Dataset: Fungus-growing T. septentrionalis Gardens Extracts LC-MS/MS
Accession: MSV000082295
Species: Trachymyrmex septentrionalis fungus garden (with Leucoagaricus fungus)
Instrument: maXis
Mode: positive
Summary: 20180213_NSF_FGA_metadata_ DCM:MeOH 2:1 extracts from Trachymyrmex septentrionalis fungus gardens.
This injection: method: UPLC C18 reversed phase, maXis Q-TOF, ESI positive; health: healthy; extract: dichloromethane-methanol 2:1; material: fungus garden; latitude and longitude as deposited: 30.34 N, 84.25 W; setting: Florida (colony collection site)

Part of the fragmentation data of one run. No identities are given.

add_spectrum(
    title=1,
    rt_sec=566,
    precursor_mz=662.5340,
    peak_mz=np.array([308.1455, 217.1230, 216.1431, 272.1279, 262.1457, 244.1355, 549.3300, 489.3101, 310.1063, 280.2585, 491.3807, 173.1343, 197.1297, 207.1334, 243.1140, 246.1135, 291.1444, 167.1061, 306.1455, 550.2751, 232.1325, 133.1001]),
    int=np.array([100.00, 68.25, 56.88, 52.58, 51.37, 48.63, 45.10, 43.93, 40.39, 38.42, 35.29, 34.13, 33.34, 32.56, 32.15, 32.15, 32.15, 31.77, 30.59, 30.59, 30.21, 29.80])
)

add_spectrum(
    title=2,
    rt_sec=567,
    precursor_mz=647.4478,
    peak_mz=np.array([647.4528, 211.0594, 535.3201, 475.3044, 213.0800, 587.4307, 474.2948, 193.0473, 537.3401, 536.3372, 149.0591, 165.0530, 589.4393, 363.1743, 364.1878, 183.0670, 311.0773, 588.4504, 305.1409, 645.4722, 207.1358, 121.0633]),
    int=np.array([100.00, 33.06, 30.42, 24.44, 20.75, 19.15, 18.05, 12.37, 9.42, 9.18, 9.12, 9.03, 8.28, 7.53, 7.43, 7.08, 7.03, 6.48, 5.09, 5.09, 4.99, 4.84])
)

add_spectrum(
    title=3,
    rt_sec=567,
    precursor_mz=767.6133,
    peak_mz=np.array([308.1495, 309.1515, 290.1414, 244.1348, 280.1506, 288.1226, 294.1396, 130.0865, 177.0838, 262.1436, 358.1118, 213.0795, 445.2906, 186.1244, 201.8002, 439.3593, 250.1433, 517.8942, 201.0928, 306.1308, 307.8954, 236.1403]),
    int=np.array([100.00, 30.57, 23.49, 21.22, 18.31, 17.80, 15.03, 14.65, 14.65, 13.64, 13.26, 12.88, 12.62, 12.25, 12.12, 11.61, 11.36, 11.36, 10.73, 10.73, 10.61, 10.48])
)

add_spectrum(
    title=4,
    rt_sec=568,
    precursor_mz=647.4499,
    peak_mz=np.array([647.4504, 211.0611, 363.1767, 535.3195, 213.0760, 587.4255, 476.3107, 391.2841, 475.2978, 350.1544, 207.1364, 537.3423, 165.0566, 185.0776, 536.3240, 424.2168, 193.0585, 250.1276, 590.4178, 304.1487, 287.1561, 109.0983]),
    int=np.array([100.00, 39.89, 29.91, 25.59, 19.02, 13.45, 12.98, 12.56, 10.64, 8.67, 8.01, 7.84, 7.35, 6.99, 6.99, 6.94, 6.82, 6.76, 6.46, 6.28, 6.22, 5.98])
)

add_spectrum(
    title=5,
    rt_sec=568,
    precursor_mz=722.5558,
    peak_mz=np.array([308.1465, 262.1428, 251.0896, 290.1388, 309.1518, 244.1322, 234.1480, 280.1563, 216.1322, 245.1363, 272.1298, 288.1188, 218.1522, 263.1422, 496.2678, 452.3374, 260.1269, 205.0811, 217.1247, 306.1365, 303.2294, 113.1356]),
    int=np.array([100.00, 26.71, 23.10, 19.67, 18.26, 15.82, 14.69, 14.50, 13.61, 11.14, 10.03, 9.44, 8.81, 6.68, 5.53, 4.79, 4.76, 4.72, 4.65, 4.35, 4.24, 4.06])
)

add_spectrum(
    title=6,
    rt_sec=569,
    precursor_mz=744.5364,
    peak_mz=np.array([744.5361, 251.0900, 684.5156, 742.5201, 632.4088, 308.1512, 572.4009, 630.3925, 685.5173, 290.1403, 633.4144, 252.0981, 262.1427, 248.1299, 253.1058, 631.4091, 288.1204, 463.2279, 246.1431, 683.5193, 269.0964, 216.1357]),
    int=np.array([100.00, 29.37, 17.47, 16.43, 11.90, 9.53, 9.28, 5.16, 5.14, 4.92, 4.50, 4.11, 4.10, 3.45, 3.27, 3.08, 2.93, 2.58, 2.20, 2.16, 2.11, 2.06])
)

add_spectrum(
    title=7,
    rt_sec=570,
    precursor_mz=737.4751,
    peak_mz=np.array([737.4741, 308.1476, 735.4500, 244.1301, 251.1430, 575.4279, 409.2749, 290.1358, 576.4276, 279.1353, 306.1231, 118.0943, 224.0905, 234.1242, 252.1244, 139.1091, 280.1470, 288.1243, 179.0849, 345.1760, 155.1155, 216.1347]),
    int=np.array([100.00, 8.50, 4.47, 4.29, 3.67, 3.26, 2.98, 2.82, 2.49, 2.30, 2.00, 1.93, 1.91, 1.81, 1.81, 1.79, 1.77, 1.72, 1.67, 1.67, 1.63, 1.60])
)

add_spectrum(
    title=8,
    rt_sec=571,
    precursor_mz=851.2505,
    peak_mz=np.array([355.0693, 356.0755, 341.0176, 359.0243, 223.0632, 430.0934, 371.1044, 372.1043, 217.1091, 357.0565, 266.9958, 299.0598, 447.1137, 373.0976, 281.0539, 360.0301, 849.5948, 285.0109, 358.0768, 429.0858, 301.0619, 402.9787]),
    int=np.array([100.00, 40.09, 33.67, 29.27, 27.61, 23.23, 18.96, 18.59, 16.86, 15.44, 14.64, 14.15, 13.96, 13.83, 11.98, 10.69, 10.13, 9.20, 8.71, 8.46, 7.90, 7.10])
)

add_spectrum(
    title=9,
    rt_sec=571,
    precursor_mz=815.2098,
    peak_mz=np.array([355.0699, 299.0634, 415.0346, 167.0557, 281.0532, 221.0836, 282.0488, 706.5155, 207.0310, 285.0113, 356.0766, 286.0085, 147.0656, 225.0383, 300.0714, 239.0869, 267.9998, 594.4049, 268.9902, 357.0782, 429.0948, 416.0266]),
    int=np.array([100.00, 61.04, 43.55, 41.38, 33.06, 32.96, 28.49, 22.35, 21.73, 21.62, 20.07, 17.26, 16.63, 15.80, 15.70, 15.28, 14.66, 14.04, 12.48, 11.96, 11.75, 11.64])
)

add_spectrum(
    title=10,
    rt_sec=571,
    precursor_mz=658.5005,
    peak_mz=np.array([658.4995, 656.4854, 546.3729, 544.3571, 432.2365, 545.3653, 547.3718, 434.2477, 548.3798, 549.3468, 437.9861, 477.3140, 414.2309, 437.2105, 225.0746, 283.1317, 418.2932]),
    int=np.array([100.00, 38.16, 26.49, 20.73, 6.00, 5.93, 5.68, 3.92, 3.30, 2.43, 2.42, 2.13, 2.06, 1.94, 1.85, 1.75, 1.75])
)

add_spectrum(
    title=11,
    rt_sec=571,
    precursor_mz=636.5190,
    peak_mz=np.array([264.1221, 262.1074, 192.1378, 220.0950, 280.1167, 218.1173, 236.1251, 190.1223, 163.1113, 263.1076, 216.0913, 282.1422, 265.1266, 193.1378, 235.1165, 168.1054, 246.1225, 150.0935, 219.1192]),
    int=np.array([100.00, 48.58, 25.15, 19.63, 18.65, 13.83, 12.48, 12.13, 9.61, 7.91, 6.21, 5.76, 5.67, 5.61, 5.17, 4.44, 4.41, 4.28, 4.10])
)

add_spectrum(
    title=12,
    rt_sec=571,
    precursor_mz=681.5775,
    peak_mz=np.array([282.2766, 300.2846, 666.6320, 264.1218, 264.2657, 262.1070, 667.6448, 318.2979, 121.0633, 681.5865, 237.0442, 263.1025, 648.6248, 218.1136, 236.1260, 220.0969, 254.1487, 311.2373, 649.6313, 678.4112, 145.1035, 678.6540]),
    int=np.array([100.00, 71.00, 56.45, 53.61, 50.15, 42.26, 20.67, 20.19, 19.87, 19.56, 19.24, 17.66, 17.35, 16.72, 16.56, 15.93, 15.93, 15.77, 15.61, 14.83, 14.51, 14.51])
)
